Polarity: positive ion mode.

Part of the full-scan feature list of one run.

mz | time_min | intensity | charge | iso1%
155.045 | 9.44 | 1.7e5 | - | -
324.092 | 9.44 | 1.6e5 | - | -
208.093 | 9.44 | 1.5e5 | - | -
277.102 | 9.44 | 1.4e5 | - | -
256.263 | 9.44 | 1.4e5 | - | -
275.087 | 9.44 | 1.3e5 | - | -
386.092 | 9.44 | 1.2e5 | - | -
419.110 | 9.44 | 1.1e5 | - | -
181.083 | 9.44 | 1.0e5 | - | -
251.185 | 9.44 | 1.0e5 | - | -
573.098 | 9.44 | 9.5e4 | - | -
266.123 | 9.44 | 9.3e4 | - | -
263.087 | 9.46 | 3.3e5 | - | -
114.091 | 9.46 | 3.2e5 | - | -
312.091 | 9.46 | 1.9e5 | - | -
559.057 | 9.46 | 1.9e5 | 1 | 57
97.028 | 9.46 | 1.5e5 | - | -
550.065 | 9.46 | 1.1e5 | - | -
100.076 | 9.46 | 1.1e5 | - | -
368.099 | 9.48 | 2.8e5 | - | -
375.053 | 9.48 | 2.2e5 | - | -
144.029 | 9.48 | 1.1e5 | - | -
245.076 | 9.48 | 1.0e5 | - | -
111.055 | 9.48 | 7.2e4 | - | -
144.066 | 9.51 | 4.3e5 | - | -
284.028 | 9.51 | 4.1e5 | - | -
252.071 | 9.51 | 4.1e5 | - | -
298.097 | 9.51 | 3.1e5 | - | -
339.103 | 9.51 | 2.9e5 | - | -
142.032 | 9.51 | 2.8e5 | - | -
294.082 | 9.51 | 2.8e5 | - | -
240.048 | 9.51 | 2.6e5 | - | -
134.045 | 9.51 | 2.2e5 | - | -
200.025 | 9.51 | 2.0e5 | - | -
391.018 | 9.51 | 1.8e5 | - | -
88.112 | 9.51 | 1.8e5 | - | -
117.066 | 9.51 | 1.4e5 | - | -
194.118 | 9.51 | 1.3e5 | - | -
116.016 | 9.51 | 1.2e5 | - | -
279.159 | 9.51 | 1.1e5 | - | -
214.995 | 9.51 | 1.1e5 | - | -
96.044 | 9.51 | 8.7e4 | - | -
232.093 | 9.51 | 8.0e4 | - | -
113.071 | 9.51 | 5.1e4 | - | -
84.043 | 9.53 | 4.8e5 | - | -
92.046 | 9.53 | 3.3e5 | - | -
291.064 | 9.53 | 3.0e5 | - | -
77.021 | 9.53 | 2.9e5 | - | -
245.059 | 9.53 | 2.9e5 | - | -
290.080 | 9.53 | 2.2e5 | - | -
290.098 | 9.53 | 1.9e5 | - | -
210.097 | 9.53 | 1.9e5 | - | -
384.079 | 9.53 | 1.6e5 | - | -
435.093 | 9.53 | 1.6e5 | - | -
290.068 | 9.53 | 1.6e5 | - | -
173.092 | 9.53 | 1.4e5 | - | -
181.044 | 9.53 | 1.0e5 | - | -
172.116 | 9.53 | 9.7e4 | - | -
276.195 | 9.53 | 9.4e4 | - | -
400.081 | 9.53 | 9.3e4 | - | -
226.180 | 9.53 | 9.3e4 | - | -
126.055 | 9.53 | 8.2e4 | - | -
99.055 | 9.53 | 8.1e4 | - | -
118.050 | 9.53 | 6.4e4 | - | -
250.092 | 9.56 | 4.8e5 | - | -
281.062 | 9.56 | 3.4e5 | - | -
130.090 | 9.56 | 3.1e5 | - | -
668.141 | 9.56 | 2.4e5 | - | -
130.012 | 9.56 | 2.3e5 | - | -
198.053 | 9.56 | 1.6e5 | - | -
387.139 | 9.56 | 1.4e5 | - | -
224.128 | 9.56 | 1.2e5 | - | -
396.094 | 9.56 | 1.1e5 | - | -
234.077 | 9.56 | 1.1e5 | - | -
132.102 | 9.56 | 1.0e5 | - | -
240.035 | 9.56 | 9.3e4 | - | -
507.114 | 9.58 | 2.9e5 | - | -
267.097 | 9.58 | 2.2e5 | - | -
238.045 | 9.58 | 2.0e5 | - | -
425.044 | 9.58 | 1.8e5 | - | -
178.071 | 9.58 | 8.4e4 | - | -
148.068 | 9.61 | 5.0e5 | - | -
338.119 | 9.61 | 4.3e5 | - | -
519.179 | 9.61 | 4.2e5 | - | -
637.156 | 9.61 | 3.0e5 | - | -
148.050 | 9.61 | 2.7e5 | - | -
583.162 | 9.61 | 1.0e5 | - | -
272.171 | 9.61 | 9.8e4 | - | -
129.102 | 9.61 | 8.7e4 | - | -
420.318 | 9.61 | 8.3e4 | - | -
366.144 | 9.63 | 2.8e5 | - | -
86.096 | 9.63 | 2.7e5 | - | -
130.058 | 9.63 | 2.2e5 | - | -
227.102 | 9.63 | 1.9e5 | - | -
85.052 | 9.63 | 1.4e5 | - | -
80.049 | 9.63 | 1.3e5 | - | -
89.055 | 9.63 | 1.3e5 | - | -
103.063 | 9.63 | 1.0e5 | - | -
130.043 | 9.66 | 3.2e5 | - | -
85.028 | 9.66 | 3.1e5 | - | -
